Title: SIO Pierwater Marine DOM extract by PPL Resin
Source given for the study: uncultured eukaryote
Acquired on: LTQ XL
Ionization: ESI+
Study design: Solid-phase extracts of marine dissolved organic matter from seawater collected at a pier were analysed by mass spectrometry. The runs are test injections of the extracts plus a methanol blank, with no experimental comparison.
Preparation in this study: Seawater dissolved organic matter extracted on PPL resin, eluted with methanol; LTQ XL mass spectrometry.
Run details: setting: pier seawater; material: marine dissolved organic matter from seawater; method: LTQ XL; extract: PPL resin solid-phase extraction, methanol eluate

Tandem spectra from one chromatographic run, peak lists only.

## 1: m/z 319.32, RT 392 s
```text
287.1734, 999
301.1924, 740
259.2468, 485
291.1497, 452
273.0291, 350
275.2499, 271
274.2294, 181
302.3769, 156
245.2128, 121
231.1411, 109
288.1395, 99
255.2248, 91
292.3579, 89
310.0470, 87
213.1833, 79
243.1775, 76
246.2964, 76
304.2031, 71
187.2245, 69
277.3128, 67
227.2137, 66
260.2066, 65
167.0080, 62
269.2319, 62
257.2164, 62
171.1974, 60
199.2124, 58
248.2634, 51
```

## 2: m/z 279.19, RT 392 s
```text
247.1097, 999
261.1718, 673
219.1924, 289
251.2407, 160
235.1380, 109
265.0642, 100
233.2299, 89
205.1642, 83
221.1899, 80
191.1158, 77
262.2933, 72
237.0968, 71
229.1718, 59
177.2276, 40
249.1688, 34
243.2649, 33
147.1350, 31
```

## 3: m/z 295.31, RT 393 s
```text
263.1331, 999
277.1965, 601
235.1477, 276
278.1869, 167
221.1464, 133
264.1830, 126
267.1606, 115
251.1895, 114
249.2548, 106
237.2387, 104
245.2104, 77
236.1812, 72
231.2080, 70
259.0892, 66
207.2426, 58
223.1937, 57
191.2169, 44
222.2419, 43
250.2332, 41
217.1770, 41
253.1655, 41
233.2275, 38
285.7220, 37
252.2665, 31
```

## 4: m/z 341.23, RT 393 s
```text
309.2348, 999
323.2970, 689
281.1500, 559
325.1687, 377
313.1128, 300
326.1482, 263
267.2646, 239
299.1874, 216
295.2054, 142
305.1021, 133
296.3009, 127
324.2214, 126
297.2056, 124
282.2982, 122
253.1812, 119
263.3243, 102
228.0732, 94
332.0654, 92
322.6857, 76
314.0620, 75
291.1337, 72
254.0823, 71
283.3550, 71
290.0869, 70
327.1933, 67
266.2053, 58
297.9462, 53
311.2524, 49
```

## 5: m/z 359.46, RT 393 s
```text
327.2616, 999
341.3176, 966
315.2557, 491
331.2194, 365
299.2763, 318
328.1895, 273
342.3524, 209
313.1581, 168
316.2149, 168
301.2771, 161
300.1035, 154
285.2944, 140
229.1985, 114
286.1543, 112
295.1900, 112
284.1876, 111
323.3441, 110
296.2797, 91
272.3322, 86
257.1847, 83
228.2456, 78
302.3134, 76
282.2066, 72
271.1162, 70
297.2049, 70
161.1228, 66
267.2917, 65
343.2707, 65
```

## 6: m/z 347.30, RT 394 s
```text
315.2248, 999
329.3029, 704
319.2859, 426
287.2629, 295
303.1552, 165
301.3116, 143
273.2409, 123
297.1877, 100
269.1959, 89
333.1472, 87
275.1472, 78
330.1976, 74
304.1190, 73
291.2634, 70
332.1787, 62
255.2745, 59
285.3444, 56
283.2700, 56
271.2048, 54
210.1042, 53
320.2067, 52
305.1541, 51
286.2914, 49
259.0150, 49
242.9642, 47
244.0067, 46
227.1565, 44
231.1714, 43
```

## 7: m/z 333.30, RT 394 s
```text
301.2462, 999
315.1930, 839
273.1609, 386
305.1378, 334
289.2680, 277
259.1763, 253
302.2399, 197
199.1123, 147
245.1871, 143
274.2867, 126
287.2666, 115
291.3309, 108
316.1901, 106
275.0663, 100
261.2695, 99
255.1630, 96
249.2733, 96
246.2559, 86
277.2987, 75
229.0788, 74
219.1885, 69
217.2092, 63
239.1606, 59
263.3018, 58
241.1295, 58
272.2210, 54
319.2260, 50
290.1404, 49
```

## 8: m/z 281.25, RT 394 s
```text
249.1029, 999
263.1523, 711
221.2244, 203
264.1732, 131
237.2284, 104
253.2043, 94
235.1277, 82
265.1135, 79
207.2004, 76
231.2027, 69
245.2183, 68
266.1912, 59
193.2452, 54
250.1622, 40
222.1947, 40
203.1838, 37
225.2513, 36
179.0495, 30
```

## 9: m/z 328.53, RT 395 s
```text
297.2986, 999
310.3035, 817
311.1616, 789
300.3658, 655
283.2198, 567
269.1916, 524
301.2686, 453
255.1804, 361
268.1959, 316
286.2713, 294
272.3024, 285
285.2397, 245
241.1239, 242
279.3172, 212
287.2366, 200
313.2384, 194
190.2404, 194
253.1778, 190
267.2859, 187
319.3014, 174
229.0432, 162
213.0453, 161
273.3010, 156
187.0670, 145
242.2091, 132
292.1516, 123
232.1732, 120
183.1732, 118
```

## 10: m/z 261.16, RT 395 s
```text
229.2104, 999
243.1806, 738
201.1156, 340
233.2451, 333
187.1308, 131
217.1391, 130
215.2166, 129
219.2114, 126
244.2509, 113
246.1962, 94
218.2469, 85
203.2225, 82
173.1728, 75
188.2370, 65
216.2417, 62
189.2087, 61
252.2431, 57
202.2544, 56
228.2261, 53
231.2220, 52
225.1324, 48
242.3052, 44
139.0885, 42
191.2387, 40
163.1747, 37
190.1577, 34
199.2323, 34
205.1893, 33
```

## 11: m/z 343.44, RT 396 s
```text
311.2198, 999
325.1258, 729
315.1329, 577
283.3003, 497
326.2000, 321
312.2812, 275
299.3100, 240
281.2327, 204
307.3136, 195
269.2444, 186
313.1684, 184
301.2362, 179
251.2584, 178
297.2184, 162
328.2278, 138
239.2895, 126
285.2479, 121
271.1805, 121
316.1467, 120
284.2650, 102
223.2394, 101
329.3340, 94
215.0758, 92
287.1426, 90
199.1075, 87
255.1266, 80
293.1397, 77
183.1163, 74
```

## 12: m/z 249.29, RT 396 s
```text
231.1397, 999
217.0932, 824
189.1154, 352
221.2071, 251
232.1873, 163
207.1465, 125
193.0829, 125
205.1731, 123
175.0072, 102
203.2245, 99
218.0903, 89
213.2043, 65
234.2007, 64
191.1463, 60
235.1797, 50
219.0876, 50
204.2230, 48
222.1824, 46
185.1705, 36
233.2056, 36
173.0257, 34
187.1059, 32
149.1585, 31
171.1399, 30
```

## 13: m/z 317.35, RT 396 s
```text
285.2278, 999
299.1816, 940
257.2502, 589
289.3009, 549
271.1555, 436
300.2462, 360
243.3044, 321
302.2198, 261
286.2154, 231
273.3283, 207
290.2815, 197
241.2330, 168
275.1378, 165
229.1953, 160
256.1728, 124
258.2796, 114
217.1412, 110
281.1850, 94
195.2049, 89
261.1682, 77
243.9949, 75
237.8626, 72
225.2023, 71
253.1353, 69
226.0484, 68
240.0877, 58
215.1213, 55
269.1749, 53
```

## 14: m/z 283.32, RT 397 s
```text
251.1144, 999
265.1615, 772
266.2329, 367
223.2368, 270
255.2513, 241
209.1110, 225
224.2109, 206
237.2730, 166
252.2529, 145
239.2181, 121
267.3283, 120
210.2403, 108
225.1412, 108
240.1878, 107
195.1875, 98
207.2288, 91
241.2024, 78
191.0702, 77
256.1789, 74
247.2137, 71
227.2079, 67
238.1107, 60
219.1449, 53
174.9302, 51
213.2090, 50
205.2226, 49
234.2138, 47
211.2670, 45
```

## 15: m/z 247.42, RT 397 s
```text
229.1727, 999
215.0515, 938
187.1868, 571
219.1328, 565
203.0086, 403
230.2221, 361
205.1487, 287
173.1994, 232
216.1836, 220
204.0164, 182
188.2181, 178
220.2013, 142
232.0988, 133
202.1797, 131
233.1121, 117
191.1255, 110
201.1767, 109
217.2755, 109
189.2426, 95
159.0975, 95
175.1377, 81
177.2181, 79
190.1709, 75
218.2520, 68
147.1615, 63
206.1591, 61
211.2036, 60
161.1438, 50
```

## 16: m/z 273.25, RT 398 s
```text
241.0945, 999
255.1812, 739
245.2895, 637
213.1773, 521
231.1767, 284
229.2474, 254
256.2929, 244
199.0295, 217
227.1902, 196
237.2481, 166
185.2070, 128
246.2593, 119
214.1777, 115
230.1512, 114
258.2155, 105
258.8443, 98
242.1614, 88
215.1967, 88
201.2127, 86
187.1518, 64
146.9850, 62
200.2050, 56
209.1781, 49
216.2195, 48
226.2778, 47
189.1921, 42
197.2134, 42
157.0923, 40
```

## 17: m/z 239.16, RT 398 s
```text
207.1373, 999
221.1682, 725
211.1767, 278
179.1498, 276
197.2313, 156
195.1832, 153
193.1184, 118
165.1974, 100
222.0563, 83
224.0994, 70
181.1412, 64
223.0265, 52
183.0829, 49
229.7705, 47
161.1520, 45
125.1291, 42
189.1293, 39
175.0441, 37
151.1662, 35
137.1755, 33
180.1389, 33
167.1489, 32
169.0748, 31
163.1517, 31
```

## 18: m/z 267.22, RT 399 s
```text
235.1059, 999
249.1705, 747
207.1618, 453
239.2494, 237
193.0233, 191
209.2063, 111
179.2235, 93
237.2073, 90
221.2368, 90
252.2429, 90
223.2252, 90
211.0941, 85
231.2464, 83
208.2452, 83
217.1275, 78
225.1370, 74
206.2370, 57
203.1398, 56
251.1370, 56
236.1864, 48
197.1669, 46
190.9706, 43
189.1576, 43
161.1098, 40
139.1468, 34
175.0675, 31
173.1842, 31
```

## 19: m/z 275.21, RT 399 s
```text
243.1440, 999
257.2133, 602
247.1244, 589
215.1790, 447
258.2646, 258
231.1447, 239
201.2089, 216
233.1988, 214
229.2018, 148
232.2440, 130
239.0816, 124
219.2138, 94
260.1818, 88
244.2396, 76
187.0580, 69
245.1274, 68
248.0852, 68
230.1708, 66
218.1101, 62
259.2341, 60
199.1856, 56
175.1276, 52
225.2213, 51
261.2724, 51
217.1876, 45
173.1559, 43
213.1685, 41
179.0838, 35
```

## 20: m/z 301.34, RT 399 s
```text
269.1297, 999
241.1817, 655
283.1908, 645
273.1953, 577
284.3050, 511
270.2928, 366
242.2790, 331
259.2701, 288
227.1859, 252
274.1973, 213
255.1118, 200
286.1966, 187
258.2897, 157
263.0101, 157
285.2665, 156
237.1547, 141
213.1807, 140
265.2951, 126
252.1622, 121
266.2056, 119
228.1157, 118
217.0747, 116
245.2091, 105
256.2669, 98
251.2007, 96
215.1267, 89
240.1918, 85
185.2247, 82
```

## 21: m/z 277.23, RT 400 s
```text
245.1086, 999
259.2156, 533
217.0984, 257
249.1238, 225
231.1399, 108
233.1842, 108
202.9914, 105
262.9631, 103
260.2335, 100
219.1820, 87
235.2287, 74
200.1625, 66
227.1483, 62
246.1449, 61
189.1049, 52
221.1234, 49
234.1761, 49
262.3207, 44
162.1503, 37
173.1615, 32
247.1707, 32
150.0903, 31
241.2174, 30
```

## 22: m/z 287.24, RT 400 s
```text
255.1443, 999
269.2182, 759
259.0271, 472
227.1249, 327
245.2364, 263
270.2668, 244
243.2096, 204
256.2509, 193
213.2208, 163
228.0870, 160
251.0474, 157
242.2850, 155
241.1323, 141
260.2149, 110
244.1741, 103
229.1993, 96
231.1468, 89
214.2226, 84
187.0800, 78
201.1988, 65
199.1482, 62
188.1943, 61
217.2357, 61
278.1085, 59
203.1653, 56
226.2479, 53
272.2490, 49
271.1951, 46
```

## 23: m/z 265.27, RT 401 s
```text
247.1664, 999
233.0984, 866
205.1135, 239
237.0347, 214
191.0986, 113
219.2331, 110
248.0731, 93
223.1869, 80
207.1942, 76
229.1437, 75
177.1886, 63
209.2555, 61
215.1180, 54
250.1573, 53
203.2070, 46
249.1311, 36
235.2460, 34
189.2114, 34
```

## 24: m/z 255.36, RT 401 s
```text
223.1724, 999
237.1146, 755
227.1945, 520
195.2013, 398
238.0339, 220
209.1314, 213
196.1583, 183
181.1625, 170
213.0732, 166
219.1740, 161
224.1860, 145
211.2685, 141
199.1911, 105
240.2442, 91
205.2427, 88
184.9970, 82
241.2526, 81
169.1188, 71
191.1650, 68
176.9619, 62
88.0735, 61
179.1426, 57
214.1558, 53
197.2198, 51
163.0214, 42
183.1494, 39
154.1995, 39
246.1935, 39
```

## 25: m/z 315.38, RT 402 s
```text
283.2732, 999
297.2209, 671
287.2657, 622
284.2510, 477
255.1295, 427
241.1514, 375
298.2054, 366
242.1431, 269
256.0647, 257
271.2666, 217
299.2796, 202
288.2192, 202
227.2246, 199
269.2436, 172
279.2337, 161
244.1785, 130
301.1514, 124
185.1756, 123
266.2894, 122
284.9943, 117
216.1715, 116
265.2934, 115
273.2365, 112
254.0521, 109
280.2216, 101
225.2863, 94
237.0344, 91
171.1687, 82
```

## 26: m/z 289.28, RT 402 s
```text
257.1489, 999
271.1685, 748
272.2290, 457
258.1668, 408
229.1521, 407
261.2259, 309
230.2663, 240
245.1833, 210
201.2235, 154
215.1948, 150
243.2016, 139
246.2321, 127
239.1937, 113
262.1976, 108
247.1905, 99
233.1904, 90
244.1643, 90
273.3102, 86
227.2590, 83
253.1538, 82
231.1304, 54
228.2405, 52
174.1663, 51
248.1631, 50
218.0988, 49
232.0892, 49
202.2466, 49
190.1646, 47
```

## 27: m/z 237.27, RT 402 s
```text
219.1299, 999
205.1545, 965
177.1328, 524
209.1807, 513
181.1914, 262
195.2003, 190
222.1387, 175
179.2146, 151
220.2530, 142
193.0089, 126
206.2131, 122
223.1308, 96
163.1682, 96
201.2169, 82
191.2064, 74
165.9751, 65
187.0548, 62
175.0383, 59
163.9840, 56
221.1898, 56
161.1612, 53
149.1773, 52
142.0717, 46
197.0563, 45
125.1176, 34
158.1655, 33
165.0321, 33
157.1523, 32
```

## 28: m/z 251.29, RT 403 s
```text
219.1846, 999
233.1456, 993
191.1496, 293
223.0902, 269
209.2216, 121
207.1659, 120
215.1725, 106
177.1449, 99
205.1620, 92
193.1395, 92
234.1529, 78
163.2124, 76
236.2753, 71
146.1382, 59
192.1209, 56
181.1051, 49
147.1664, 43
208.1131, 42
187.0620, 42
235.2154, 40
201.1642, 39
175.2123, 36
195.1301, 36
221.1664, 34
206.1161, 33
189.2135, 32
165.1830, 32
121.1520, 31
```

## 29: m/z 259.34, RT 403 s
```text
242.1797, 999
227.0909, 758
241.1445, 485
199.1753, 277
231.1257, 235
146.0883, 212
213.1818, 133
217.1388, 119
185.1891, 112
244.2055, 89
223.1156, 84
215.2093, 84
209.2079, 72
171.1210, 62
203.1513, 60
200.1705, 59
228.1284, 50
216.1520, 50
114.0583, 48
221.1249, 46
245.2105, 43
201.1984, 39
195.1465, 36
250.1777, 33
186.1246, 33
172.1718, 30
```

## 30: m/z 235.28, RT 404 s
```text
203.0924, 999
217.2406, 757
86.1000, 552
175.1203, 405
207.2572, 391
179.1347, 251
193.1303, 233
218.2097, 180
189.2173, 112
147.1820, 70
177.1077, 61
161.1560, 53
208.1620, 46
176.0907, 41
180.1138, 41
194.1622, 40
149.1348, 38
135.1770, 38
204.1966, 37
133.1460, 31
221.0898, 31
```

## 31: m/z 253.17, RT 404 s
```text
221.1025, 999
235.1278, 565
193.1123, 288
225.1928, 210
161.1535, 146
211.2076, 127
179.1380, 123
217.2381, 103
209.1711, 100
236.2717, 89
197.1061, 86
207.1983, 84
189.1605, 77
203.1963, 70
195.1700, 61
238.2242, 57
165.1522, 55
177.1334, 37
149.1218, 37
208.1068, 36
167.1839, 36
191.1240, 35
183.1270, 34
```

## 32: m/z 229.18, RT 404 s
```text
197.0664, 999
211.1520, 661
201.2064, 500
169.2166, 307
183.1075, 186
185.1778, 171
187.0682, 162
212.2502, 135
193.0139, 125
171.1940, 81
173.1541, 63
165.1984, 52
112.0923, 47
186.1299, 44
214.1676, 41
141.1374, 40
157.1813, 40
130.0384, 38
213.0530, 31
```

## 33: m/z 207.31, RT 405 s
```text
175.0178, 999
189.1040, 744
179.1016, 358
147.0683, 322
165.1518, 235
163.0286, 173
161.1486, 147
151.1044, 105
192.0612, 95
190.1853, 71
125.0709, 70
177.1534, 66
127.0164, 60
123.0052, 55
121.1584, 52
149.1163, 51
193.2332, 44
171.1335, 42
133.1698, 42
162.0479, 37
148.0090, 36
119.1093, 35
164.1199, 33
```

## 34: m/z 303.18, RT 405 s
```text
271.1670, 999
285.2463, 614
243.2034, 494
275.1729, 478
286.2266, 206
259.2371, 181
257.2362, 143
229.1291, 129
261.2412, 122
267.0426, 112
288.2520, 106
215.1619, 83
227.1886, 80
225.2723, 67
287.2446, 63
258.2168, 62
273.1086, 60
230.1498, 59
247.2199, 57
211.1420, 55
245.2467, 54
233.2007, 54
201.1000, 52
187.0934, 50
198.8089, 49
276.2972, 48
272.1776, 48
203.2193, 45
```

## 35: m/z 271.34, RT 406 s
```text
239.0975, 999
253.1393, 637
243.1704, 498
211.2573, 469
254.1721, 368
240.1549, 251
225.1529, 217
197.2171, 212
229.2012, 169
228.1504, 168
244.2799, 159
235.2349, 129
183.1676, 128
227.1577, 122
215.1633, 113
212.1155, 82
198.0235, 81
226.0828, 81
241.2180, 79
256.1861, 76
201.2391, 58
199.2352, 57
257.2210, 56
221.1424, 52
159.2068, 52
213.1352, 50
230.2412, 49
249.9245, 47
```

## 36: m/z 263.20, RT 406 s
```text
231.1298, 999
245.1302, 824
203.0471, 327
235.1733, 179
217.2094, 110
219.1790, 109
189.1864, 104
246.2014, 82
221.1662, 77
205.1223, 74
161.0932, 66
204.2621, 53
207.2592, 52
227.1885, 50
218.1961, 43
213.1482, 41
125.0919, 39
220.1259, 38
149.1321, 37
248.2901, 37
200.9362, 36
177.1758, 30
233.2923, 30
```

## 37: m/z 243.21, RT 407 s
```text
215.1805, 999
225.2133, 868
211.1107, 699
183.1850, 509
201.1402, 368
197.0955, 235
187.1561, 230
228.1908, 212
199.2034, 203
171.0374, 143
169.1971, 138
185.1366, 132
213.2317, 125
173.1307, 124
207.2656, 106
200.2139, 105
229.1255, 83
159.0662, 82
184.0452, 75
155.1241, 60
216.1798, 55
198.2392, 52
212.1816, 50
121.1245, 47
149.1258, 41
172.1496, 36
174.1796, 33
```

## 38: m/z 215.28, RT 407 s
```text
187.0747, 999
183.0379, 798
197.1284, 491
155.1859, 353
159.1614, 260
169.1210, 251
173.2015, 244
114.0364, 198
171.1677, 178
198.1455, 164
157.1062, 146
188.1639, 140
117.1427, 106
156.1694, 104
145.1405, 86
172.1294, 84
201.1710, 81
165.1902, 64
199.9403, 52
141.1701, 47
166.1905, 43
183.9945, 43
143.1665, 42
151.1413, 38
137.0749, 38
152.1581, 34
179.1191, 33
```

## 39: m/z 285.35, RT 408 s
```text
253.1120, 999
267.1442, 788
225.2019, 497
254.1330, 480
257.1575, 400
268.1229, 335
241.2900, 190
243.1828, 190
226.1953, 173
239.2162, 169
270.1017, 161
242.1098, 151
258.1909, 150
240.2645, 141
197.1252, 132
244.1723, 131
229.2460, 123
183.1773, 113
211.1926, 109
221.1924, 100
235.1177, 89
224.2397, 88
212.0974, 80
249.2122, 79
213.1503, 77
269.2283, 76
199.1508, 74
210.1335, 72
```

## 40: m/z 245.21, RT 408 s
```text
213.0659, 999
227.1115, 974
217.2113, 697
185.2041, 586
201.1079, 371
203.1153, 371
228.2080, 217
171.0904, 152
199.2550, 146
230.1540, 143
189.1237, 141
200.2352, 112
187.2283, 100
218.0869, 98
231.1995, 94
175.1830, 88
186.2086, 87
209.2281, 80
215.2610, 69
157.0655, 65
158.0655, 56
173.0868, 54
202.1530, 50
143.0312, 49
176.8503, 49
204.1333, 45
129.0260, 44
183.0515, 43
```

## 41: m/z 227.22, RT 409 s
```text
199.1812, 999
209.1710, 505
195.1819, 389
185.1045, 318
184.2088, 204
181.1943, 174
114.1382, 163
167.1414, 156
96.0628, 140
183.1575, 115
157.0650, 113
197.2327, 87
213.2317, 84
209.9881, 66
198.1977, 62
210.8569, 59
172.1599, 52
153.1193, 48
196.1846, 47
190.9626, 41
135.1384, 39
177.2047, 39
149.1142, 35
79.0599, 33
113.1475, 30
```

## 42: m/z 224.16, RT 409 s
```text
192.1434, 999
206.1213, 974
196.1744, 705
164.0907, 608
209.2043, 547
197.1197, 422
181.0978, 346
182.0876, 252
207.2241, 218
125.9561, 203
210.1192, 189
195.0139, 151
104.1317, 141
214.7883, 134
165.1284, 121
166.1260, 112
151.1483, 104
183.1453, 99
188.2413, 96
175.1902, 94
124.1649, 86
108.1273, 71
142.9817, 56
202.1247, 53
137.0679, 48
157.1438, 46
149.1451, 46
217.8171, 44
```

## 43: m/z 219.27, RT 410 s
```text
201.1791, 999
191.1662, 943
187.1791, 638
159.1828, 528
173.1225, 351
177.0513, 281
203.1486, 225
204.1962, 146
161.1689, 132
202.1361, 123
163.1845, 96
189.1103, 90
190.2138, 89
188.1776, 79
192.1732, 75
162.0518, 69
210.2442, 66
147.1513, 65
178.1388, 64
149.1043, 49
205.0977, 44
165.0719, 43
141.9563, 41
164.1264, 38
```

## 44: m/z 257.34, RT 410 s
```text
225.1949, 999
239.1515, 778
197.1723, 545
229.2016, 493
242.1418, 453
215.1897, 263
214.1672, 182
240.1204, 180
183.1272, 174
221.2067, 170
213.2255, 152
230.2676, 127
169.1249, 124
199.1102, 121
201.1614, 115
198.2422, 115
212.2577, 107
241.0923, 99
173.2034, 90
187.1483, 76
243.2211, 72
159.1218, 62
219.1496, 58
216.2300, 55
207.2229, 54
247.9837, 52
195.0473, 52
172.1577, 43
```

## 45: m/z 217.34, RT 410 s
```text
189.0679, 999
185.1655, 940
199.1065, 693
157.1803, 382
175.1761, 324
202.1362, 203
173.0962, 179
161.1935, 177
171.0837, 168
200.1279, 166
188.1845, 136
190.1745, 111
203.1622, 107
186.0840, 103
159.1306, 101
187.1296, 100
172.1257, 82
145.0939, 78
174.1056, 72
143.1349, 70
146.9846, 64
135.0372, 59
181.1150, 59
176.1444, 55
133.1496, 49
162.1738, 41
132.1194, 32
124.9371, 32
```

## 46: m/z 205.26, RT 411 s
```text
173.0207, 999
177.2201, 450
187.1466, 381
145.1009, 318
161.1022, 269
159.0784, 252
190.0260, 209
149.1375, 161
146.9368, 109
125.0173, 107
111.0405, 97
188.0680, 89
150.0589, 85
121.0355, 77
175.1541, 70
189.0783, 62
135.1643, 62
178.0583, 59
105.1250, 51
174.1358, 38
191.2261, 34
196.1568, 33
```

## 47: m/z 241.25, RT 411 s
```text
209.1376, 999
213.1563, 789
223.1067, 728
199.1451, 368
181.1599, 326
195.1215, 199
197.1751, 157
226.1962, 142
224.1256, 124
167.0878, 122
185.2273, 119
214.1600, 116
182.2096, 92
205.1446, 91
183.1786, 80
210.2351, 66
171.2094, 66
191.2030, 60
198.1370, 60
212.1480, 59
155.1667, 46
149.1474, 45
153.1791, 40
129.0751, 39
200.1029, 33
156.9563, 33
135.0413, 32
85.0197, 32
```

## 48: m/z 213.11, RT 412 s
```text
185.2157, 999
195.2148, 793
181.0500, 426
198.1786, 391
157.1741, 235
153.1285, 198
197.0068, 165
196.1480, 128
169.1825, 115
167.0927, 96
139.0353, 74
183.1286, 74
172.0486, 72
170.2147, 65
155.1444, 65
143.1865, 58
135.0847, 41
163.1586, 40
182.0641, 37
152.0991, 32
177.1879, 30
```

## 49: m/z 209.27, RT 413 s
```text
177.1152, 999
191.1436, 722
149.1507, 454
181.0594, 409
127.0971, 229
167.1769, 227
193.9444, 181
163.1061, 111
192.0587, 108
121.1472, 70
165.1125, 67
107.1107, 66
179.1463, 61
151.1633, 57
182.0287, 56
109.0737, 52
139.0921, 45
173.0521, 40
113.1545, 39
125.1480, 36
180.1547, 31
137.0051, 31
```

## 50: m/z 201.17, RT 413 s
```text
173.1439, 999
183.1132, 197
169.0748, 152
145.0959, 121
172.0918, 102
186.2336, 98
155.1595, 89
147.1852, 59
171.1850, 52
165.1578, 48
143.0437, 34
```

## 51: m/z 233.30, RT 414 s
```text
201.1657, 999
215.1441, 749
205.1266, 513
173.1581, 416
147.1302, 245
191.1286, 220
189.1475, 209
187.1015, 194
159.1772, 152
218.2338, 143
216.1749, 141
203.1700, 98
145.1514, 95
190.1406, 84
188.1933, 72
175.1550, 66
174.1277, 65
202.2088, 64
149.0727, 59
177.1001, 57
161.0176, 54
219.1326, 49
163.1562, 47
195.2080, 31
206.0299, 30
```
